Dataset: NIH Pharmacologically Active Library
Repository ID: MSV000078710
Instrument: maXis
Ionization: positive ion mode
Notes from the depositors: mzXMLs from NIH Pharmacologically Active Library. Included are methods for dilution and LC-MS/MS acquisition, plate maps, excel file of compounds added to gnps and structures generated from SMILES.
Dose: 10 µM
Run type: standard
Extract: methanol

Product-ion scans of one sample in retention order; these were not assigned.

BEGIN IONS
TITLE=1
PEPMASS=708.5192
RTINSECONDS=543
383.138 369
439.202 630
440.200 323
495.263 999
551.328 726
552.325 455
607.389 875
608.392 525
663.452 522
664.454 369
END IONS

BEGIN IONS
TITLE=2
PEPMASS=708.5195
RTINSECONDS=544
383.132 294
439.203 741
495.266 812
496.269 450
551.329 999
552.333 318
607.387 622
608.388 255
663.441 269
664.449 223
END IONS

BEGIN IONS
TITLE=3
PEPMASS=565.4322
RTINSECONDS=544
135.123 147
158.964 467
181.166 161
226.952 673
283.281 150
295.161 147
313.206 155
336.286 147
522.027 141
563.371 999
END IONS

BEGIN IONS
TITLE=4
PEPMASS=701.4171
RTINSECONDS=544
111.033 180
158.963 562
226.952 999
304.142 173
423.207 180
685.453 173
697.816 173
698.487 392
699.477 260
701.422 843
END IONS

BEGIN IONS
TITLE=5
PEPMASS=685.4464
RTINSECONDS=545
384.145 835
385.148 411
440.206 816
441.209 658
496.271 993
497.273 999
609.393 374
END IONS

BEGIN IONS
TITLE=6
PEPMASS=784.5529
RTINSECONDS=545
107.075 54
122.097 999
123.096 142
124.088 102
226.954 33
439.207 58
495.255 33
551.332 47
607.385 61
END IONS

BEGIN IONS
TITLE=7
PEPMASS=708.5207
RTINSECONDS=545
327.075 175
383.138 291
439.201 659
495.265 999
496.271 373
551.326 739
552.326 347
607.389 517
608.396 318
663.446 251
END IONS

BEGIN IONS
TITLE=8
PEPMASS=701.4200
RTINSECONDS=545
158.962 730
159.960 274
226.954 999
229.099 274
362.926 306
645.354 360
686.422 311
698.499 419
699.016 279
701.419 999
END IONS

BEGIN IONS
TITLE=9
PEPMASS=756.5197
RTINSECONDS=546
94.066 559
495.270 355
685.438 887
686.440 841
687.437 401
696.348 347
711.376 710
712.382 999
713.383 363
714.361 424
END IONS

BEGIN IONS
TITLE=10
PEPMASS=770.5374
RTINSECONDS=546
103.922 105
108.081 999
109.081 137
226.954 278
313.174 113
433.037 92
511.348 110
551.323 104
701.404 105
768.247 101
END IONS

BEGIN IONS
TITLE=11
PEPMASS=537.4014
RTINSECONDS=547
179.082 763
197.967 854
211.001 872
245.836 981
270.151 763
279.904 817
282.050 817
444.788 999
495.348 817
508.174 872
END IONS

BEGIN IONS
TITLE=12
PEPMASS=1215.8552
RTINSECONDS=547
313.181 429
314.184 107
315.176 32
551.417 36
553.391 999
554.394 252
555.393 114
685.430 86
686.438 33
END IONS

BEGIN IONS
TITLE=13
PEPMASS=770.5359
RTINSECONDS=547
90.034 85
107.076 84
108.082 999
111.092 133
158.962 188
226.951 201
228.963 81
685.423 119
726.374 88
750.205 82
END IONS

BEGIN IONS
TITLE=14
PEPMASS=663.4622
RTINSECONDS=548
327.075 406
383.141 700
384.146 253
439.203 999
440.206 209
495.265 745
496.268 230
497.269 118
551.324 271
552.332 129
END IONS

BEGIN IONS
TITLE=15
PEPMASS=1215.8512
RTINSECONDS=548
263.196 57
313.180 550
314.183 91
315.184 32
553.388 999
554.393 300
555.392 89
556.388 50
685.437 36
686.439 60
END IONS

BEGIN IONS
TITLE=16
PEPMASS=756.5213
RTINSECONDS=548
94.067 999
505.333 143
559.520 151
647.423 151
685.434 744
686.438 635
687.440 187
711.383 669
712.376 839
713.384 397
END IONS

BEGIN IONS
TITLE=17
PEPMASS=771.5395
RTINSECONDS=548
108.082 999
109.079 290
158.964 136
219.183 162
306.964 106
437.281 116
438.280 122
641.932 116
685.452 116
686.416 110
END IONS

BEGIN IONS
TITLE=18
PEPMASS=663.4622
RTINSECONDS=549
251.045 132
327.078 457
383.141 720
384.144 205
439.204 999
440.207 328
495.264 917
496.268 341
551.329 421
552.330 158
END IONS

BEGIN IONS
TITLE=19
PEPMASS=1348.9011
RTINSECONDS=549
685.434 999
686.437 538
687.439 128
688.436 37
END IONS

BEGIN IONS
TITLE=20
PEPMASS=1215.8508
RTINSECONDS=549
263.194 59
313.180 463
314.183 73
315.177 38
553.389 999
554.391 227
555.388 125
685.434 37
686.439 59
END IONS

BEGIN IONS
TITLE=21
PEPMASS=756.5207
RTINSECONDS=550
94.065 828
226.947 295
388.194 225
656.286 257
685.436 999
686.441 832
696.350 400
711.384 575
712.383 956
713.378 505
END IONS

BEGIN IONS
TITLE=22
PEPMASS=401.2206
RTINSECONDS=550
147.119 999
151.060 331
204.970 344
215.045 558
243.079 337
262.052 396
264.027 493
272.975 331
278.075 532
317.124 363
END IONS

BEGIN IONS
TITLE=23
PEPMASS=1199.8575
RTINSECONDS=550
218.208 69
265.989 60
326.190 63
354.287 61
533.255 87
537.389 999
538.397 555
539.395 243
685.436 363
686.433 362
END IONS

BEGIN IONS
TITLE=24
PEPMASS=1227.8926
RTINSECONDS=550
565.421 999
566.423 400
567.423 133
568.432 102
579.328 72
600.628 66
685.430 232
686.433 284
687.431 92
885.740 60
END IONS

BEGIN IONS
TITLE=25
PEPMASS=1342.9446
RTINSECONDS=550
551.325 69
607.388 91
663.452 107
664.453 47
685.435 999
686.437 303
687.431 43
END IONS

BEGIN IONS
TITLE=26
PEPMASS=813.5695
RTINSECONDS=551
147.091 426
148.112 346
150.125 999
151.129 312
200.147 369
299.144 312
408.958 318
685.422 329
686.425 369
687.445 420
END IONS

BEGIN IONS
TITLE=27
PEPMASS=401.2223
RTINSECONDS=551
147.121 604
148.125 593
222.012 714
248.069 626
253.066 593
262.051 999
263.060 615
271.099 768
311.142 637
344.660 724
END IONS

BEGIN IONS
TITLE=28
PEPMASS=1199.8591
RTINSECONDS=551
537.395 999
537.452 82
538.397 390
539.391 112
551.331 53
685.302 55
685.434 468
686.434 236
686.491 68
687.452 140
END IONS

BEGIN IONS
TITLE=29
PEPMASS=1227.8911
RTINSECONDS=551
226.952 72
389.207 51
565.423 999
566.426 350
567.431 132
569.451 51
578.335 54
579.331 50
685.431 351
686.434 222
END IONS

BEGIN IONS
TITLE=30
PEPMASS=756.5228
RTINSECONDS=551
94.065 512
129.063 183
492.198 193
685.437 999
686.433 616
687.437 433
711.336 462
711.387 240
712.389 516
720.376 226
END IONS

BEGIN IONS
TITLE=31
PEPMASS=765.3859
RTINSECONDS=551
103.130 407
108.084 999
237.179 446
291.928 514
332.827 427
390.256 437
451.254 437
664.321 737
760.680 437
763.492 446
END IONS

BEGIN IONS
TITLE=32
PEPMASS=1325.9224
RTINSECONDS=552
314.196 170
439.204 179
456.546 179
495.263 331
496.271 226
551.324 764
552.328 170
607.398 616
663.455 999
664.460 393
END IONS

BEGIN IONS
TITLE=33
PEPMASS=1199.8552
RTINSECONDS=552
215.062 51
341.011 55
360.198 63
522.118 54
537.392 999
538.396 350
539.400 91
685.434 474
686.433 267
687.429 172
END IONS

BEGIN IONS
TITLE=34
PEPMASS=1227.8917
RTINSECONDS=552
158.971 108
241.202 162
308.899 81
397.246 88
565.422 999
566.431 524
567.425 218
685.435 732
686.439 580
687.445 203
END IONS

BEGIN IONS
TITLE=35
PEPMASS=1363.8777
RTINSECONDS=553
131.988 130
226.951 107
663.450 154
685.437 105
701.403 999
702.411 869
703.423 375
703.530 110
708.506 165
807.682 159
END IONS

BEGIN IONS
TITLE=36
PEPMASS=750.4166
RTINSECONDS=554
489.210 124
631.413 153
685.430 507
686.431 177
693.340 368
694.350 230
709.379 999
710.375 388
711.371 628
712.390 207
END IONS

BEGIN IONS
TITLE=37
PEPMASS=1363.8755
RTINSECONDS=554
107.967 133
242.927 149
551.330 196
645.329 123
685.413 214
701.404 999
701.508 117
702.414 519
703.409 279
704.426 240
END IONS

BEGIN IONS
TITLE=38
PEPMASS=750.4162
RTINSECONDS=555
685.419 222
686.451 259
693.337 238
693.344 268
694.352 393
695.355 207
709.378 999
710.388 594
711.378 859
712.377 426
END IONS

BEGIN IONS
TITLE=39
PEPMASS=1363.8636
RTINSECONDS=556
250.183 142
288.916 191
663.453 142
663.471 208
685.417 158
701.406 999
702.409 304
703.406 204
894.468 175
1140.387 146
END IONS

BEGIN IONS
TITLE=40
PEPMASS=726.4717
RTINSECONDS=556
365.981 40
398.822 35
408.949 36
418.385 32
469.517 32
685.431 999
685.780 33
686.437 415
687.443 125
688.448 45
END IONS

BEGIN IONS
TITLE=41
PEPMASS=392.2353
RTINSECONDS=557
105.069 343
147.117 999
212.967 387
248.977 381
260.715 362
269.024 518
287.034 475
288.035 556
302.177 350
305.045 687
END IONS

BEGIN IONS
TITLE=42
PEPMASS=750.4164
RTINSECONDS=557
376.198 241
619.861 241
685.430 331
693.357 291
696.350 256
709.386 999
709.507 261
710.375 542
711.376 683
747.405 341
END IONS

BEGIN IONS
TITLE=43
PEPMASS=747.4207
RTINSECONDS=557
220.951 222
262.015 201
432.933 218
609.243 300
685.428 210
693.337 292
709.384 999
710.383 296
711.370 337
732.974 218
END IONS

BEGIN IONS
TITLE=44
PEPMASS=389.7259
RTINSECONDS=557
114.146 370
147.119 999
192.920 356
251.012 426
262.815 356
269.024 377
287.034 489
288.351 363
305.040 922
381.070 370
END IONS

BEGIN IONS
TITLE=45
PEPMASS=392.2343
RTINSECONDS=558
119.080 255
132.095 246
147.117 999
214.928 228
215.927 278
249.082 233
269.021 388
287.027 342
293.056 251
306.049 237
END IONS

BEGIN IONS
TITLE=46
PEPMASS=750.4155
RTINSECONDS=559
140.919 494
214.916 623
387.217 435
582.960 276
608.271 364
653.312 282
695.325 276
709.384 500
710.381 999
712.377 435
END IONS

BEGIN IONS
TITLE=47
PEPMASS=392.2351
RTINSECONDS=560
144.093 355
147.116 723
149.025 618
176.935 394
212.953 329
251.011 999
287.039 789
290.040 329
305.047 453
361.102 368
END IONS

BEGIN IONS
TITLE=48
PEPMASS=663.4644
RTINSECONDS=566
188.900 300
243.921 333
383.142 438
439.183 588
439.213 548
475.311 411
490.729 327
495.256 999
507.765 320
551.312 392
END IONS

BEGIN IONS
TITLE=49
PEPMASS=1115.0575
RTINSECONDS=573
138.147 208
194.034 999
194.086 270
194.108 285
196.030 502
204.029 193
270.187 208
784.607 309
844.005 304
961.867 256
END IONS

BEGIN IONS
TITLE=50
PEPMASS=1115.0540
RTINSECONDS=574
101.032 227
111.054 251
128.097 251
152.982 213
194.039 999
195.041 246
196.036 393
199.095 232
222.098 204
884.882 260
END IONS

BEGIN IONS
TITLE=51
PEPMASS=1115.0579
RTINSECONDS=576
158.193 115
164.973 128
178.022 149
192.017 115
194.035 999
196.033 560
197.028 237
301.151 168
341.871 118
359.027 106
END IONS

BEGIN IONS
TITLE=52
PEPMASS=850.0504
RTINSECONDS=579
171.087 406
326.856 437
339.945 416
643.152 416
664.824 448
714.246 468
774.448 583
807.979 999
808.017 552
808.992 853
END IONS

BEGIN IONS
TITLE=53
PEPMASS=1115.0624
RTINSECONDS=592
144.055 227
155.149 270
193.122 248
194.037 999
194.064 233
196.035 354
383.145 222
750.516 233
860.688 238
938.628 254
END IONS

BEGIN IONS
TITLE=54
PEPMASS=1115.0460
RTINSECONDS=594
170.993 531
184.797 404
192.021 489
193.839 404
194.036 999
195.038 404
195.083 510
196.031 393
599.989 372
858.942 425
END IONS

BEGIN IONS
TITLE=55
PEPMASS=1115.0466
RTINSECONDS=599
104.977 203
150.096 185
156.973 283
194.035 999
196.033 450
704.672 175
805.103 185
921.986 153
949.425 198
1088.867 203
END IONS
